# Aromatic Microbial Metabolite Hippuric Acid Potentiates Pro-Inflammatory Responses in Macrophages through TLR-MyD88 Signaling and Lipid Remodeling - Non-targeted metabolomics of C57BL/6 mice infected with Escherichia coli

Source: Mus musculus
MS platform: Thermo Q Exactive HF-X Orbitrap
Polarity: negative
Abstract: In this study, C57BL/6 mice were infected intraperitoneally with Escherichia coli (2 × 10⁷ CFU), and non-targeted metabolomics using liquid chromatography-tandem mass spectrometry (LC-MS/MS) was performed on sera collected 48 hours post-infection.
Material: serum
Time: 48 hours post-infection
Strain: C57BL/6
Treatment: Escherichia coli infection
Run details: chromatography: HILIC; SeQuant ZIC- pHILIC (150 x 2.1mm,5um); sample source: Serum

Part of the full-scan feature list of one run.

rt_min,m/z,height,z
8.90,295.0606,1.7e5,-
8.92,145.0618,1.3e6,-
8.92,187.0613,9.2e5,1
8.92,360.0111,4.9e5,-
8.92,288.0760,3.9e5,-
8.92,108.0125,3.9e5,-
8.92,152.0441,3.5e5,-
8.92,299.0249,2.9e5,-
8.92,438.9849,2.6e5,-
8.92,436.1654,2.1e5,-
8.94,145.0506,7.0e5,-
8.94,111.0087,5.2e5,-
8.94,189.0405,3.8e5,-
8.94,187.1089,3.8e5,-
8.94,110.9852,2.8e5,-
8.94,212.0654,1.8e5,-
8.94,189.0881,1.7e5,-
8.96,129.0193,3.1e6,-
8.96,87.0088,2.8e6,1
8.96,116.9285,2.3e6,-
8.96,121.0295,1.6e6,-
8.96,172.9579,1.1e6,-
8.96,209.0303,1.1e6,1
8.96,124.0403,5.5e5,-
8.96,337.0779,4.4e5,1
8.96,297.9727,4.1e5,-
8.96,377.0023,3.6e5,-
8.96,477.1456,2.5e5,-
8.96,189.0769,2.3e5,-
8.96,711.8208,2.1e5,-
8.98,286.0604,2.8e6,1
8.98,194.9059,2.8e6,-
8.98,101.0608,1.5e6,-
8.98,127.0513,7.4e5,-
8.98,166.0179,6.7e5,-
8.98,711.3196,5.7e5,1
8.98,298.1136,3.3e5,-
8.98,296.9421,2.6e5,-
8.99,473.5421,3.0e5,3
8.99,262.0570,2.3e5,-
